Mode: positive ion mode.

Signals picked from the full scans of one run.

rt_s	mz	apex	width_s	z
823	115.965	3.5e1	26	-
823	965.520	1.7e1	6	-
823	614.485	8.1e0	5	-
824	541.180	3.5e1	9	-
824	483.266	5.1e1	13	-
824	101.010	1.4e1	9	-
825	141.983	3.1e1	4	-
825	291.609	1.1e1	3	-
825	154.967	1.3e1	9	-
825	113.517	1.2e1	5	-
825	641.116	1.2e1	3	-
826	182.964	3.0e1	4	-
826	101.962	9.0e0	3	-
826	183.958	7.3e0	6	-
826	834.613	1.8e1	6	-
826	284.911	1.7e1	5	-
826	114.017	1.1e1	3	-
827	245.882	2.0e1	4	-
827	536.193	1.4e1	5	-
827	795.525	1.1e1	4	-
827	580.199	9.1e0	3	-
828	115.964	3.0e1	6	-
828	790.566	1.4e1	2	-
828	128.954	1.0e1	7	-
828	568.574	8.1e0	5	-
829	158.965	2.4e1	4	-
829	117.959	1.4e1	11	-
830	140.997	3.4e1	5	-
830	241.883	2.3e1	10	-
830	153.954	7.7e0	8	-
830	113.522	7.1e0	4	-
831	746.554	1.5e1	9	-
831	443.344	1.1e1	5	-
831	570.451	9.1e0	3	-
831	312.264	2.1e1	4	-
831	751.506	9.1e0	3	-
831	101.506	9.1e0	5	-
832	341.269	1.0e1	5	-
832	141.957	3.5e1	6	-
832	182.960	3.3e1	6	-
833	790.578	1.2e1	5	-
833	110.019	3.1e1	6	-
833	394.351	9.1e0	5	-
834	138.973	1.1e1	6	-
834	182.966	3.0e1	4	-
834	113.516	1.1e1	2	-
835	243.883	5.2e1	12	-
835	110.017	2.2e1	20	-
835	452.403	1.6e1	3	-
835	185.988	8.1e0	5	-
836	165.985	2.3e1	4	-
836	438.389	1.4e1	5	-
836	114.016	1.1e1	4	-
836	658.513	1.1e1	6	-
836	378.348	8.1e0	7	-
836	536.514	8.1e0	5	-
836	149.025	8.3e0	4	-
837	142.989	2.4e1	16	-
837	337.283	1.4e1	3	-
837	286.915	1.2e1	5	-
837	524.494	7.1e0	4	-
838	141.981	4.8e1	5	-
838	101.509	1.5e1	13	-
838	552.540	8.9e0	5	-
839	101.070	2.3e1	13	-
839	144.980	1.6e1	5	-
839	141.955	2.5e1	2	-
840	527.437	7.1e0	7	-
841	165.990	1.8e1	7	-
841	101.010	1.2e1	8	-
841	408.363	9.1e0	6	-
841	112.518	3.8e1	20	-
841	115.964	3.7e1	10	-
841	839.554	8.1e0	7	-
842	862.639	8.8e0	5	-
842	113.520	8.0e0	3	-
842	795.516	1.3e1	4	-
842	791.587	1.2e1	5	-
842	114.016	1.1e1	4	-
843	215.887	7.1e0	5	-
843	140.995	4.6e1	20	-
843	245.883	2.1e1	5	-
843	117.960	1.7e1	9	-
843	378.353	9.1e0	4	-
844	182.967	3.4e1	7	-
844	834.608	1.7e1	4	-
844	564.552	9.7e0	4	-
844	145.953	3.1e1	7	-
844	790.579	1.8e1	4	-
844	285.913	8.1e0	7	-
844	760.547	7.1e0	5	-
845	125.972	9.8e0	5	-
845	137.965	7.1e0	3	-
845	142.987	1.7e1	3	-
845	144.984	1.7e1	5	-
845	256.912	1.4e1	3	-
845	592.584	9.7e0	4	-
846	284.918	1.9e1	7	-
846	751.497	9.7e0	4	-
846	352.319	1.4e1	5	-
846	160.974	8.1e0	3	-
847	746.549	1.6e1	5	-
847	141.983	4.8e1	14	-
847	186.976	4.1e1	5	-
848	115.967	3.0e1	7	-
848	161.971	1.0e1	5	-
848	478.448	8.1e0	4	-
848	128.955	8.0e0	8	-
848	178.993	7.8e0	5	-
848	540.551	7.4e0	4	-
849	422.381	1.6e1	9	-
849	158.968	1.6e1	5	-
849	480.444	8.1e0	4	-
849	138.978	1.6e1	4	-
849	606.596	1.1e1	4	-
850	774.596	8.1e0	3	-
850	144.977	2.1e1	3	-
850	355.283	1.1e1	3	-
851	111.520	6.2e1	34	-
851	608.606	1.0e1	3	-
851	167.995	9.1e0	5	-
851	186.981	3.0e1	11	-
851	142.991	2.0e1	7	-
851	137.964	1.3e1	6	-
851	494.469	9.1e0	8	-
851	313.918	8.7e0	3	-
852	524.513	9.1e0	7	-
852	110.017	2.5e1	5	-
852	241.888	2.4e1	5	-
853	113.015	3.8e1	100	-
853	223.993	2.8e1	3	-
853	182.967	3.5e1	7	-
853	112.515	3.1e1	6	-
853	650.645	9.1e0	5	-
853	588.554	8.1e0	4	-
854	606.583	8.1e0	6	-
854	284.908	2.0e1	7	-
854	422.390	1.0e1	4	-
855	313.905	1.1e1	7	-
855	125.969	8.1e0	8	-
856	101.074	2.5e1	12	-
856	115.964	3.1e1	5	-
856	620.605	1.2e1	9	-
856	564.548	9.0e0	6	-
856	149.026	8.1e0	6	-
857	256.923	1.9e1	6	-
857	592.568	1.2e1	5	-
857	380.334	1.0e1	3	-
857	552.531	8.1e0	3	-
857	452.420	1.4e1	5	-
857	596.600	1.0e1	4	-
858	646.605	1.0e1	5	-
858	636.625	1.4e1	6	-
859	244.892	8.2e0	6	-
859	245.882	2.7e1	7	-
859	284.915	2.2e1	9	-
859	110.017	2.1e1	18	-
860	145.955	3.1e1	14	-
860	606.601	1.3e1	5	-
860	291.889	7.1e0	3	-
861	115.968	3.3e1	6	-
861	101.069	2.1e1	5	-
861	526.433	1.6e1	6	-
861	619.594	8.1e0	6	-
861	101.963	1.1e1	4	-
861	438.387	1.1e1	4	-
861	534.499	1.0e1	4	-
861	183.963	1.0e1	3	-
861	684.663	9.1e0	3	-
861	505.463	8.1e0	4	-
862	165.991	2.3e1	2	-
862	256.920	1.7e1	4	-
862	582.613	8.1e0	3	-
863	422.380	2.7e1	6	-
863	113.967	1.6e1	7	-
863	518.476	1.0e1	7	-
863	633.605	7.1e0	4	-
864	113.518	9.1e0	8	-
864	620.621	1.2e1	4	-
864	140.955	8.1e0	4	-
865	530.478	7.1e0	5	-
865	494.466	1.5e1	5	-
866	450.391	8.1e0	5	-
866	140.994	4.9e1	27	-
866	113.014	3.3e1	13	-
866	408.359	1.5e1	4	-
867	111.521	5.9e1	4	-
867	186.977	3.6e1	6	-
867	378.358	1.9e1	5	-
867	480.460	1.5e1	5	-
867	481.438	9.1e0	5	-
867	549.513	8.1e0	6	-
868	594.601	1.8e1	4	-
868	576.549	1.3e1	8	-
868	505.250	9.1e0	3	-
868	101.009	1.5e1	12	-
868	125.968	1.2e1	6	-
868	478.442	1.2e1	2	-
868	650.653	9.1e0	3	-
869	580.591	1.8e1	4	-
869	101.507	1.6e1	9	-
869	516.460	1.0e1	6	-
869	663.460	8.1e0	4	-
869	492.450	1.2e1	4	-
870	424.364	1.1e1	4	-
870	618.598	1.0e1	4	-
870	100.957	1.2e1	12	-
870	556.451	9.1e0	4	-
870	399.296	7.2e0	7	-
871	465.264	4.2e1	5	-
871	182.961	3.6e1	12	-
871	582.587	1.5e1	8	-
871	522.504	1.1e1	5	-
871	156.989	1.1e1	4	-
871	619.575	8.1e0	4	-
871	111.520	6.2e1	17	-
872	113.017	3.4e1	5	-
872	634.628	1.5e1	6	-
872	286.905	1.4e1	3	-
872	638.650	1.1e1	4	-
872	436.376	7.1e0	4	-
872	112.517	4.0e1	20	-
872	115.966	2.6e1	3	-
872	452.406	2.0e1	4	-
872	448.257	1.6e1	4	-
872	642.550	7.1e0	3	-
873	141.983	4.6e1	6	-
873	576.533	1.4e1	5	-
874	144.987	1.8e1	4	-
874	510.500	1.4e1	4	-
874	574.519	1.1e1	3	-
874	156.993	9.8e0	7	-
874	256.910	1.6e1	5	-
874	508.487	1.5e1	9	-
874	635.611	7.1e0	3	-
875	245.880	3.0e1	6	-
875	138.978	1.3e1	5	-
875	125.972	8.1e0	11	-
875	145.954	2.7e1	5	-
875	564.554	1.9e1	10	-
875	606.581	1.7e1	3	-
875	364.328	8.0e0	4	-
876	539.192	3.2e1	3	-
876	145.959	3.0e1	8	-
876	538.528	1.6e1	4	-
876	630.595	1.6e1	9	-
876	101.964	8.1e0	5	-
876	137.961	7.1e0	5	-
876	576.544	1.5e1	5	-
876	616.572	1.1e1	5	-
877	534.494	2.1e1	3	-
877	580.575	1.5e1	5	-
877	223.985	2.4e1	10	-
877	241.890	2.0e1	4	-
877	618.600	1.6e1	8	-
878	141.980	4.5e1	5	-
878	112.515	3.2e1	7	-
878	284.913	3.0e1	8	-
878	506.468	1.8e1	4	-
878	391.813	1.1e1	6	-
878	470.461	8.5e0	4	-
878	154.965	8.1e0	7	-
879	113.018	4.0e1	4	-
879	604.583	2.4e1	5	-
879	522.505	1.8e1	2	-
879	483.264	1.3e1	11	-
879	578.565	2.2e1	3	-
879	608.610	1.8e1	4	-
879	690.678	1.3e1	5	-
880	113.013	3.6e1	4	-
880	520.477	2.0e1	6	-
880	676.672	1.0e1	4	-
880	629.545	7.1e0	4	-
880	466.435	1.8e1	6	-
880	408.359	1.7e1	6	-
880	518.457	1.5e1	4	-
880	678.687	1.1e1	5	-
881	182.963	3.6e1	3	-
881	550.521	1.9e1	5	-
881	621.613	1.3e1	7	-
881	526.528	1.2e1	4	-
881	313.904	1.1e1	7	-
881	115.966	2.1e1	3	-
881	654.332	1.3e1	3	-
882	186.980	3.8e1	8	-
882	144.981	2.3e1	7	-
882	564.546	2.2e1	4	-
882	532.477	1.9e1	4	-
882	422.376	1.3e1	4	-
882	158.964	1.2e1	6	-
882	448.259	3.6e1	5	-
882	165.989	2.1e1	11	-
882	618.590	1.7e1	5	-
882	507.460	9.2e0	7	-
883	536.499	1.9e1	5	-
883	498.491	1.3e1	3	-
883	623.610	1.1e1	4	-
883	647.625	7.1e0	5	-
884	537.520	1.3e1	2	-
884	506.248	1.3e1	4	-
884	101.073	2.4e1	4	-
884	484.490	1.4e1	4	-
885	496.478	2.9e1	5	-
885	145.955	2.9e1	3	-
885	644.618	1.4e1	4	-
885	662.671	1.1e1	4	-
885	512.409	1.1e1	4	-
885	433.229	1.1e1	5	-
886	590.568	2.0e1	9	-
886	182.196	1.3e1	8	-
886	100.962	9.7e0	5	-
886	506.481	2.7e1	4	-
886	492.452	2.3e1	8	-
886	560.513	1.7e1	6	-
887	541.192	3.0e1	7	-
887	526.535	1.5e1	3	-
887	579.549	1.3e1	4	-
887	635.618	1.2e1	8	-
888	142.992	2.8e1	11	-
888	540.196	1.2e1	5	-
888	495.461	1.1e1	6	-
888	656.605	1.0e1	3	-
888	113.969	8.2e0	4	-
888	311.259	3.7e1	12	-
888	632.610	2.1e1	5	-
888	546.508	1.8e1	7	-
888	114.016	1.0e1	6	-
889	522.500	2.4e1	3	-
889	592.574	2.2e1	3	-
889	644.628	2.0e1	6	-
889	616.588	1.6e1	4	-
889	454.430	1.3e1	7	-
889	578.566	2.5e1	7	-
889	286.905	2.3e1	4	-
889	596.610	2.0e1	4	-
890	186.977	4.8e1	5	-
890	245.883	4.2e1	6	-
890	100.011	2.6e1	59	-
890	156.993	1.0e1	4	-
890	224.991	1.0e1	3	-
890	466.266	3.7e1	9	-
890	145.958	3.4e1	5	-
890	607.581	1.8e1	5	-
890	646.630	1.6e1	2	-
890	535.500	1.5e1	7	-
890	113.965	1.4e1	5	-
891	313.273	3.1e1	7	-
891	551.527	1.9e1	5	-
891	256.913	1.7e1	5	-
891	246.886	1.3e1	7	-
891	642.588	1.1e1	5	-
891	569.573	1.0e1	4	-
891	678.710	1.0e1	3	-
891	466.434	1.8e1	4	-
891	676.664	1.5e1	3	-
891	603.568	1.1e1	4	-
891	578.195	9.1e0	6	-
892	579.555	1.2e1	5	-
892	674.650	9.1e0	5	-
892	482.456	2.8e1	4	-
892	510.490	2.5e1	8	-
892	506.469	2.3e1	5	-
892	609.605	1.3e1	4	-
892	290.605	1.2e1	6	-
893	636.646	2.7e1	4	-
893	113.962	1.4e1	5	-
893	606.588	3.1e1	12	-
893	554.558	2.2e1	5	-
893	506.255	2.1e1	6	-
893	662.652	1.5e1	4	-
894	582.594	2.6e1	4	-
894	604.577	2.2e1	5	-
894	572.509	1.4e1	6	-
894	424.357	1.0e1	6	-
894	493.450	1.0e1	6	-
894	101.967	9.3e0	4	-
894	455.448	8.1e0	3	-
894	186.982	4.3e1	3	-
894	508.481	3.0e1	6	-
894	100.956	1.8e1	3	-
894	380.334	1.7e1	4	-
894	578.187	1.4e1	8	-
894	567.566	1.2e1	2	-
894	494.830	1.2e1	4	-
895	539.188	5.0e1	11	-
895	270.098	3.1e1	4	-
895	538.521	2.8e1	5	-
895	144.985	2.6e1	17	-
895	541.187	2.6e1	5	-
895	632.599	2.0e1	5	-
895	561.510	1.4e1	6	-
895	102.127	1.1e1	6	-
895	457.345	1.1e1	5	-
895	618.590	2.4e1	10	-
895	478.436	1.6e1	6	-
896	592.572	3.1e1	3	-
896	578.555	2.9e1	12	-
896	566.565	2.8e1	3	-
896	302.971	1.9e1	7	-
896	454.453	1.3e1	5	-
